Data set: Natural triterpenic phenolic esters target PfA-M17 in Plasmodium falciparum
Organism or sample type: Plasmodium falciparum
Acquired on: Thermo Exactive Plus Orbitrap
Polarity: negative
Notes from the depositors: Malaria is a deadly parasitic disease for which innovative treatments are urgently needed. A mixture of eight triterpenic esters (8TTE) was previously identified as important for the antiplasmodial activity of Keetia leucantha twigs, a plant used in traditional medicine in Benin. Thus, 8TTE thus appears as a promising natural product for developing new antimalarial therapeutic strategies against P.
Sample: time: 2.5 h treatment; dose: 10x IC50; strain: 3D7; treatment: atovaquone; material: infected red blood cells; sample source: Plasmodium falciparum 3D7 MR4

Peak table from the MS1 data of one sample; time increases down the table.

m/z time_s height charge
238.072 928 1.2e6 1
384.239 928 5.4e5 1
226.145 929 4.4e6 1
346.607 929 5.8e5 2
355.260 930 6.7e5 -
282.148 930 5.2e6 1
242.140 930 4.1e6 1
141.017 930 1.7e6 1
334.223 930 1.2e6 1
247.118 930 1.1e6 1
292.176 930 1.1e6 1
200.129 930 1.1e6 1
386.255 930 6.3e5 1
411.395 932 8.2e5 1
430.121 932 7.1e5 1
520.004 932 5.8e5 -
282.148 932 4.0e6 -
406.281 932 1.6e6 1
501.335 932 1.6e6 1
402.250 932 9.5e5 -
428.131 932 8.0e5 2
533.417 933 2.2e6 1
416.265 933 8.3e5 1
461.360 933 7.7e5 1
350.218 933 7.4e5 1
533.077 934 5.5e5 2
300.254 935 2.3e6 1
392.265 935 1.1e6 1
577.771 935 1.1e6 2
254.067 936 1.2e6 1
258.134 936 6.9e5 1
509.746 938 1.1e6 2
545.417 939 6.7e5 1
298.239 941 4.2e6 1
288.145 942 1.2e6 1
474.674 943 5.6e5 2
289.166 945 2.1e6 1
533.417 946 1.8e6 1
420.261 949 1.4e6 1
514.229 949 6.3e5 2
433.292 950 1.8e6 1
501.336 950 5.4e5 1
532.187 950 2.1e6 2
401.339 950 1.4e6 1
371.060 950 7.7e5 1
256.228 951 3.6e6 1
761.357 952 9.1e5 1
343.260 953 2.3e6 1
272.223 953 1.8e6 1
382.551 953 7.7e5 -
766.108 953 6.4e5 1
332.208 954 5.6e5 1
535.085 956 2.5e6 2
351.265 956 9.2e5 1
404.265 957 1.9e6 1
399.323 958 1.1e6 1
449.287 958 1.1e6 1
264.244 958 7.2e5 1
272.187 961 6.6e5 1
286.166 963 1.6e6 1
260.187 963 1.1e6 1
270.207 964 3.8e6 1
356.208 964 1.3e6 1
261.134 964 4.5e6 1
300.218 965 1.2e6 1
304.176 965 6.2e5 1
254.213 965 1.4e6 1
268.228 965 1.4e6 1
808.118 967 1.7e6 1
403.556 967 1.6e6 2
486.690 968 6.3e5 2
314.197 969 1.8e6 1
374.255 969 1.5e6 1
474.307 970 6.3e5 1
388.271 970 1.6e6 1
327.198 970 8.9e5 1
386.255 971 7.2e5 1
372.239 971 5.6e5 1
445.699 971 7.0e5 2
515.407 972 1.0e6 1
415.318 972 5.1e5 1
517.422 972 2.2e6 1
389.302 972 7.7e5 1
273.182 975 1.2e6 1
333.203 975 6.4e5 1
383.292 975 6.3e5 1
256.228 976 1.5e6 1
432.260 976 1.0e6 1
357.312 976 4.5e6 1
272.150 977 7.2e5 1
393.289 978 9.8e5 1
308.127 978 6.0e5 1
258.171 981 4.1e6 1
296.187 982 9.9e5 1
459.344 983 8.2e5 1
268.228 984 3.5e6 1
290.197 984 8.5e5 1
473.323 984 6.1e5 1
420.260 985 4.4e6 1
533.417 985 1.2e6 1
763.363 985 8.6e5 1
461.287 985 7.0e5 1
359.125 985 1.4e6 1
335.211 985 7.1e5 1
381.178 985 5.2e5 2
402.250 986 6.0e5 1
476.370 986 1.8e6 1
404.265 986 1.4e6 1
306.192 987 1.9e6 1
299.234 987 5.8e5 1
282.148 987 5.0e6 1
270.244 987 2.1e6 1
350.219 987 1.1e6 1
501.335 987 9.0e5 1
334.224 987 5.8e5 1
392.265 987 5.7e5 1
292.176 987 5.2e5 1
336.203 988 6.6e5 -
447.308 990 2.0e6 1
431.276 990 1.3e6 1
628.648 990 1.2e6 2
387.287 990 1.4e6 1
315.229 991 5.9e5 1
892.406 991 2.4e6 1
314.197 991 2.1e6 1
263.153 991 1.1e6 1
286.202 991 7.2e5 1
448.292 993 5.7e5 1
302.161 993 7.5e5 1
296.223 994 6.8e5 1
279.208 995 5.7e5 1
259.166 995 2.2e6 -
275.169 997 7.5e5 -
278.176 997 1.2e6 1
344.244 999 6.9e5 1
299.270 1000 1.9e6 1
270.207 1002 9.4e5 1
465.697 1002 5.2e5 2
432.181 1002 1.9e6 1
547.433 1005 3.3e6 1
528.438 1005 1.0e6 1
362.272 1005 8.5e5 1
636.198 1005 5.4e5 1
302.197 1005 1.3e6 1
272.187 1006 1.4e6 1
250.181 1006 7.6e5 1
513.391 1006 7.3e5 1
459.308 1007 2.0e6 1
425.266 1007 8.5e5 1
340.249 1007 5.3e5 1
457.292 1008 1.1e6 1
545.417 1008 7.5e5 1
343.260 1008 2.3e6 1
441.297 1008 8.3e5 1
289.166 1009 1.8e6 1
261.134 1010 3.4e6 1
345.276 1010 8.7e5 1
294.112 1012 5.9e5 1
401.338 1013 2.4e6 1
260.187 1013 8.8e5 1
369.276 1013 5.2e5 1
533.417 1014 6.5e5 1
284.187 1014 2.5e6 1
405.282 1016 7.3e5 1
300.245 1017 7.0e5 1
600.496 1017 6.7e5 1
601.516 1017 2.7e6 1
527.406 1017 5.9e5 1
286.166 1018 2.1e6 1
544.433 1019 8.0e5 1
445.365 1019 7.1e5 -
314.270 1019 6.3e5 1
459.380 1019 4.5e6 1
559.396 1019 8.4e5 -
423.323 1020 1.4e6 1
397.307 1021 3.1e6 1
284.260 1021 1.0e6 1
301.176 1021 7.9e5 1
258.134 1021 4.7e6 1
303.192 1021 7.6e5 1
300.263 1021 6.1e5 1
529.422 1025 3.4e6 1
387.286 1025 1.9e6 1
515.406 1026 5.7e5 1
316.213 1026 2.9e6 1
264.137 1026 2.0e6 1
252.197 1026 1.0e6 1
388.270 1026 8.4e5 1
383.291 1026 7.5e5 1
457.328 1027 1.0e6 1
332.261 1028 2.3e6 1
513.391 1030 3.8e6 1
289.213 1030 6.0e5 -
443.349 1030 2.1e6 1
318.192 1030 7.6e5 1
531.401 1031 8.1e5 1
279.171 1031 5.9e5 1
492.381 1033 8.1e5 1
483.417 1034 8.6e5 1
497.396 1035 1.6e6 1
